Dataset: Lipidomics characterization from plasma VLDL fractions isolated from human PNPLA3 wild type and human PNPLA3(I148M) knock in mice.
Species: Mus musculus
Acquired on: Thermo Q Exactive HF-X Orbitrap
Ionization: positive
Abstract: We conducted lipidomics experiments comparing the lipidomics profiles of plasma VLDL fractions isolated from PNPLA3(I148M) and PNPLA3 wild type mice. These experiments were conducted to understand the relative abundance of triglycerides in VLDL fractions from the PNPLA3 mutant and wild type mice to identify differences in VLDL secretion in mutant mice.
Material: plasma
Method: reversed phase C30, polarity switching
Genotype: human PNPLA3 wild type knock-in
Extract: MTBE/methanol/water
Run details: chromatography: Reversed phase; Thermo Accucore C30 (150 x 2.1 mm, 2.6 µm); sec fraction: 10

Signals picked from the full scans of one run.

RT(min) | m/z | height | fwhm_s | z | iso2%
25.33 | 291.2177 | 2.1e5 | 24 | - | -
25.33 | 343.2341 | 2.0e5 | 5 | - | -
25.33 | 280.1390 | 2.0e5 | 10 | - | -
25.35 | 361.2328 | 4.5e5 | 10 | - | -
25.35 | 231.1351 | 4.4e5 | 14 | - | -
25.35 | 279.1563 | 4.4e5 | 14 | - | -
25.35 | 280.1763 | 4.0e5 | 11 | - | -
25.35 | 267.1564 | 4.0e5 | 12 | - | -
25.35 | 219.1605 | 3.7e5 | 13 | - | -
25.35 | 293.1971 | 3.6e5 | 13 | - | -
25.35 | 267.1443 | 3.3e5 | 10 | - | -
25.35 | 293.2698 | 3.2e5 | 15 | - | -
25.35 | 347.2185 | 3.1e5 | 10 | - | -
25.35 | 266.1237 | 3.1e5 | 10 | - | -
25.35 | 218.1262 | 2.9e5 | 5 | - | -
25.35 | 322.1619 | 2.8e5 | 10 | - | -
25.35 | 241.1294 | 2.7e5 | 249 | - | -
25.35 | 255.1448 | 2.6e5 | 13 | - | -
25.35 | 358.1832 | 2.6e5 | 5 | - | -
25.35 | 324.1775 | 2.6e5 | 9 | - | -
25.35 | 342.1879 | 2.5e5 | 9 | - | -
25.35 | 307.2127 | 2.4e5 | 15 | - | -
25.35 | 370.1832 | 2.3e5 | 4 | - | -
25.35 | 289.2386 | 2.3e5 | 5 | - | -
25.35 | 250.1661 | 2.2e5 | 18 | - | -
25.35 | 257.0704 | 2.1e5 | 4 | - | -
25.35 | 243.0913 | 2.1e5 | 7 | - | -
25.35 | 285.1551 | 1.8e5 | 12 | - | -
25.36 | 395.2152 | 4.4e5 | 6 | - | -
25.36 | 252.1816 | 4.3e5 | 19 | - | -
25.36 | 248.1505 | 4.3e5 | 6 | - | -
25.36 | 228.1456 | 3.9e5 | 28 | - | -
25.36 | 249.1336 | 3.9e5 | 11 | - | -
25.36 | 261.1709 | 3.4e5 | 10 | - | -
25.36 | 262.1293 | 3.3e5 | 7 | - | -
25.36 | 401.2262 | 3.2e5 | 6 | - | -
25.36 | 372.1990 | 3.1e5 | 5 | - | -
25.36 | 383.2152 | 3.0e5 | 6 | - | -
25.36 | 266.1611 | 2.9e5 | 9 | - | -
25.36 | 212.1144 | 2.6e5 | 6 | - | -
25.36 | 317.1936 | 2.6e5 | 12 | - | -
25.36 | 256.1403 | 2.5e5 | 9 | - | -
25.36 | 291.1812 | 2.5e5 | 5 | - | -
25.36 | 305.1572 | 2.5e5 | 7 | - | -
25.36 | 278.1974 | 2.5e5 | 12 | - | -
25.36 | 349.1603 | 2.3e5 | 6 | - | -
25.36 | 238.1297 | 2.3e5 | 13 | - | -
25.36 | 333.1657 | 1.9e5 | 10 | - | -
25.38 | 272.9442 | 4.1e5 | 5 | - | -
25.38 | 305.1969 | 3.9e5 | 4 | - | -
25.38 | 277.2022 | 3.9e5 | 13 | - | -
25.38 | 220.9346 | 3.8e5 | 5 | - | -
25.38 | 382.1828 | 3.8e5 | 5 | - | -
25.38 | 357.1882 | 3.7e5 | 6 | - | -
25.38 | 439.2040 | 3.7e5 | 7 | - | -
25.38 | 210.1350 | 3.7e5 | 7 | - | -
25.38 | 356.2036 | 3.7e5 | 6 | - | -
25.38 | 350.1932 | 3.5e5 | 7 | - | -
25.38 | 349.2095 | 3.4e5 | 7 | - | -
25.38 | 354.1878 | 3.3e5 | 7 | - | -
25.38 | 274.1508 | 3.2e5 | 7 | - | -
25.38 | 387.3231 | 3.2e5 | 7 | - | -
25.38 | 349.1977 | 3.2e5 | 9 | - | -
25.38 | 250.1296 | 3.1e5 | 10 | - | -
25.38 | 384.1988 | 3.1e5 | 6 | - | -
25.38 | 291.1925 | 3.1e5 | 15 | - | -
25.38 | 365.2292 | 3.0e5 | 11 | - | -
25.38 | 451.2031 | 3.0e5 | 3 | - | -
25.38 | 335.1820 | 2.9e5 | 11 | - | -
25.38 | 336.1774 | 2.9e5 | 8 | - | -
25.38 | 340.1725 | 2.9e5 | 4 | - | -
25.38 | 377.2045 | 2.8e5 | 7 | - | -
25.38 | 377.2290 | 2.7e5 | 6 | - | -
25.38 | 309.2394 | 2.7e5 | 11 | - | -
25.38 | 265.1407 | 2.7e5 | 5 | - | -
25.38 | 307.1762 | 2.7e5 | 7 | - | -
25.38 | 220.1193 | 2.6e5 | 12 | - | -
25.38 | 305.2445 | 2.5e5 | 10 | - | -
25.38 | 233.1396 | 2.5e5 | 13 | - | -
25.38 | 296.1712 | 2.4e5 | 8 | - | -
25.38 | 348.1776 | 2.4e5 | 7 | - | -
25.38 | 369.2244 | 2.4e5 | 12 | - | -
25.38 | 280.2131 | 2.3e5 | 6 | - | -
25.38 | 359.2915 | 2.2e5 | 5 | - | -
25.38 | 379.2082 | 2.2e5 | 4 | - | -
25.38 | 225.2072 | 2.2e5 | 19 | - | -
25.38 | 283.1511 | 1.9e5 | 14 | - | -
25.39 | 247.1553 | 4.5e5 | 8 | - | -
25.39 | 409.2308 | 4.5e5 | 5 | - | -
25.39 | 467.2360 | 4.3e5 | 4 | - | -
25.39 | 441.2201 | 4.3e5 | 8 | - | -
25.39 | 295.9565 | 4.2e5 | 6 | - | -
25.39 | 295.1511 | 4.2e5 | 10 | - | -
25.39 | 329.1567 | 4.0e5 | 8 | - | -
25.39 | 365.1924 | 3.9e5 | 12 | - | -
25.39 | 351.2501 | 3.8e5 | 15 | - | -
25.39 | 307.1498 | 3.8e5 | 9 | - | -
25.39 | 399.2102 | 3.7e5 | 5 | - | -
25.39 | 363.2134 | 3.7e5 | 11 | - | -
25.39 | 439.2413 | 3.7e5 | 5 | - | -
25.39 | 331.2237 | 3.6e5 | 12 | - | -
25.39 | 338.1929 | 3.5e5 | 8 | - | -
25.39 | 381.2359 | 3.5e5 | 7 | - | -
25.39 | 411.2098 | 3.5e5 | 5 | - | -
25.39 | 249.2073 | 3.3e5 | 11 | - | -
25.39 | 230.1863 | 3.3e5 | 10 | - | -
25.39 | 335.1443 | 3.3e5 | 11 | - | -
25.39 | 305.1715 | 3.3e5 | 11 | - | -
25.39 | 213.2073 | 3.2e5 | 12 | - | -
25.39 | 236.1506 | 3.2e5 | 10 | - | -
25.39 | 412.3183 | 3.1e5 | 10 | - | -
25.39 | 233.1759 | 3.1e5 | 12 | - | -
25.39 | 407.2148 | 3.0e5 | 4 | - | -
25.39 | 277.1657 | 3.0e5 | 11 | - | -
25.39 | 421.2303 | 3.0e5 | 8 | - | -
25.39 | 308.1826 | 2.9e5 | 6 | - | -
25.39 | 321.2394 | 2.9e5 | 25 | - | -
25.39 | 232.1201 | 2.8e5 | 8 | - | -
25.39 | 333.2032 | 2.8e5 | 9 | - | -
25.39 | 264.1815 | 2.7e5 | 26 | - | -
25.39 | 469.2518 | 2.7e5 | 4 | - | -
25.39 | 320.1826 | 2.6e5 | 12 | - | -
25.39 | 366.1882 | 2.5e5 | 5 | - | -
25.39 | 340.2087 | 2.5e5 | 6 | - | -
25.39 | 396.1986 | 2.5e5 | 6 | - | -
25.39 | 388.1939 | 2.5e5 | 4 | - | -
25.39 | 248.1868 | 2.3e5 | 225 | - | -
25.39 | 205.1084 | 2.2e5 | 8 | - | -
25.39 | 423.2092 | 2.2e5 | 5 | - | -
25.39 | 204.9570 | 2.2e5 | 4 | - | -
25.39 | 365.1548 | 2.2e5 | 12 | - | -
25.39 | 303.1926 | 2.0e5 | 11 | - | -
25.39 | 373.3072 | 1.9e5 | 13 | - | -
25.39 | 401.3022 | 1.7e5 | 25 | - | -
25.39 | 296.2077 | 1.7e5 | 19 | - | -
25.39 | 317.2083 | 1.6e5 | 19 | - | -
25.41 | 291.1557 | 3.4e5 | 12 | - | -
25.41 | 305.2082 | 3.4e5 | 12 | - | -
25.41 | 289.1158 | 3.1e5 | 14 | - | -
25.41 | 319.1875 | 2.9e5 | 12 | - | -
25.41 | 263.1614 | 2.8e5 | 13 | - | -
25.41 | 273.0855 | 2.6e5 | 7 | - | -
25.41 | 393.1990 | 2.5e5 | 9 | - | -
25.41 | 322.1981 | 2.5e5 | 11 | - | -
25.41 | 285.1920 | 2.4e5 | 38 | - | -
25.41 | 403.3178 | 2.3e5 | 16 | - | -
25.41 | 219.1450 | 1.9e5 | 12 | - | -
25.41 | 317.2445 | 1.8e5 | 9 | - | -
25.42 | 237.2073 | 3.2e5 | 12 | - | -
25.42 | 345.2395 | 3.1e5 | 10 | - | -
25.42 | 205.0748 | 2.8e5 | 11 | - | -
25.42 | 307.2238 | 2.8e5 | 12 | - | -
25.42 | 334.1984 | 2.7e5 | 4 | - | -
25.42 | 327.2137 | 2.6e5 | 20 | - | -
25.42 | 247.1040 | 2.6e5 | 11 | - | -
25.42 | 265.1324 | 2.5e5 | 5 | - | -
25.42 | 216.1455 | 2.5e5 | 28 | - | -
25.42 | 352.2087 | 2.3e5 | 10 | - | -
25.42 | 207.0876 | 2.2e5 | 4 | - | -
25.42 | 277.1768 | 2.2e5 | 18 | - | -
25.42 | 245.1607 | 1.5e5 | 21 | - | -
25.44 | 347.2552 | 4.1e5 | 14 | - | -
25.44 | 242.1722 | 3.5e5 | 10 | - | -
25.44 | 325.2345 | 3.0e5 | 24 | - | -
25.44 | 247.1916 | 2.4e5 | 11 | - | -
25.44 | 217.1659 | 2.1e5 | 21 | - | -
25.44 | 220.1556 | 1.9e5 | 9 | - | -
25.44 | 271.2126 | 1.9e5 | 11 | - | -
25.44 | 289.2020 | 1.8e5 | 15 | - | -
25.45 | 234.1347 | 2.8e5 | 16 | - | -
25.45 | 201.1711 | 2.7e5 | 21 | - | -
25.47 | 333.2143 | 2.5e5 | 9 | - | -
25.47 | 257.1971 | 2.4e5 | 9 | - | -
25.47 | 355.2450 | 1.9e5 | 19 | - | -
25.47 | 268.2129 | 1.6e5 | 11 | - | -
25.47 | 202.1914 | 1.6e5 | 13 | - | -
25.47 | 245.1069 | 1.3e5 | 24 | - | -
25.47 | 290.1972 | 1.0e5 | 7 | - | -
25.48 | 369.2608 | 1.4e5 | 6 | - | -
25.48 | 319.1724 | 1.1e5 | 19 | - | -
25.50 | 256.0866 | 4.2e5 | 5 | - | -
25.50 | 226.0119 | 4.1e5 | 4 | - | -
25.50 | 243.0194 | 2.8e5 | 18 | - | -
25.50 | 349.2708 | 2.6e5 | 16 | - | -
25.50 | 259.1401 | 1.9e5 | 16 | - | -
25.50 | 333.1880 | 1.9e5 | 14 | - | -
25.51 | 311.2187 | 3.9e5 | 25 | - | -
25.51 | 321.1780 | 1.6e5 | 15 | - | -
25.51 | 305.2335 | 1.5e5 | 11 | - | -
25.51 | 349.1727 | 1.4e5 | 14 | - | -
25.51 | 270.1922 | 1.3e5 | 20 | - | -
25.51 | 265.1407 | 1.2e5 | 16 | - | -
25.53 | 292.1514 | 4.2e5 | 12 | - | -
25.53 | 314.1525 | 4.0e5 | 14 | - | -
25.53 | 259.1874 | 3.4e5 | 12 | - | -
25.53 | 316.1508 | 2.3e5 | 15 | - | -
25.53 | 360.1579 | 2.2e5 | 12 | - | -
25.53 | 334.2432 | 1.8e5 | 13 | - | -
25.53 | 231.1814 | 1.4e5 | 12 | - | -
25.53 | 336.2585 | 1.2e5 | 17 | - | -
25.53 | 443.3344 | 1.1e5 | 5 | - | -
25.53 | 415.3029 | 1.1e5 | 14 | - | -
25.54 | 254.1974 | 1.9e5 | 11 | - | -
25.54 | 225.1955 | 1.5e5 | 13 | - | -
25.54 | 259.1764 | 1.3e5 | 18 | - | -
25.54 | 290.2337 | 1.1e5 | 21 | - | -
25.56 | 230.1612 | 2.0e5 | 17 | - | -
25.56 | 268.2211 | 1.6e5 | 5 | - | -
25.56 | 383.2513 | 1.5e5 | 11 | - | -
25.56 | 224.9008 | 1.4e5 | 7 | - | -
25.56 | 353.2042 | 1.0e5 | 14 | - | -
25.57 | 225.1579 | 4.4e5 | 14 | - | -
25.57 | 225.1606 | 3.9e5 | 16 | - | -
25.57 | 273.1920 | 3.1e5 | 25 | - | -
25.57 | 214.1663 | 1.5e5 | 19 | - | -
25.57 | 228.1648 | 1.2e5 | 21 | - | -
25.59 | 240.1821 | 2.9e5 | 28 | - | -
25.59 | 317.1829 | 1.7e5 | 19 | - | -
25.59 | 272.1834 | 1.4e5 | 17 | - | -
25.60 | 288.1777 | 3.5e5 | 18 | - | -
25.60 | 359.2151 | 1.7e5 | 13 | - | -
25.60 | 257.0903 | 1.5e5 | 14 | - | -
25.62 | 275.1613 | 3.2e5 | 31 | - | -
25.62 | 310.1984 | 1.0e5 | 14 | - | -
25.62 | 347.1936 | 1.0e5 | 16 | - | -
25.63 | 314.1931 | 1.7e5 | 15 | - | -
25.63 | 225.1879 | 1.5e5 | 14 | - | -
25.65 | 302.1932 | 2.1e5 | 23 | - | -
25.65 | 260.1833 | 1.4e5 | 15 | - | -
25.65 | 225.1070 | 1.3e5 | 7 | - | -
25.65 | 223.1304 | 1.3e5 | 16 | - | -
25.65 | 274.1654 | 1.2e5 | 17 | - | -
25.66 | 285.2032 | 1.7e5 | 25 | - | -
25.66 | 261.1666 | 1.2e5 | 13 | - | -
25.68 | 242.1612 | 3.3e5 | 38 | - | -
25.68 | 294.1670 | 2.3e5 | 23 | - | -
25.68 | 248.1616 | 1.4e5 | 19 | - | -
25.69 | 301.1978 | 1.6e5 | 24 | - | -
25.71 | 231.1566 | 1.1e5 | 15 | - | -
25.72 | 247.0496 | 1.8e5 | 20 | - | -
25.72 | 244.0856 | 1.1e5 | 23 | - | -
25.72 | 221.1509 | 1.1e5 | 17 | - | -
25.74 | 227.0903 | 3.7e5 | 19 | - | -
25.74 | 323.9313 | 1.3e5 | 29 | - | -
25.74 | 245.0810 | 1.1e5 | 24 | - | -
25.74 | 212.1138 | 1.1e5 | 25 | - | -
25.75 | 316.0015 | 2.1e5 | 26 | - | -
25.75 | 209.0427 | 1.2e5 | 36 | - | -
25.75 | 225.0551 | 1.2e5 | 34 | - | -
25.75 | 376.1640 | 1.2e5 | 15 | - | -
25.77 | 296.9705 | 2.4e5 | 24 | - | -
25.77 | 399.2442 | 1.7e5 | 14 | - | -
25.78 | 353.1236 | 1.0e5 | 18 | - | -
25.81 | 245.0542 | 4.1e5 | 27 | - | -
25.81 | 296.1092 | 1.0e5 | 15 | - | -
25.83 | 218.0714 | 2.6e5 | 17 | - | -
25.83 | 351.1283 | 2.3e5 | 21 | - | -
25.83 | 294.1109 | 1.7e5 | 19 | - | -
25.83 | 220.0695 | 1.3e5 | 19 | - | -
25.86 | 248.1057 | 1.9e5 | 19 | - | -
25.86 | 226.0498 | 1.4e5 | 32 | - | -
25.90 | 223.9885 | 1.2e5 | 62 | - | -
25.93 | 220.9346 | 1.0e5 | 59 | - | -
25.98 | 225.0654 | 2.3e5 | 40 | - | -
26.92 | 417.1754 | 1.1e5 | 70 | - | -
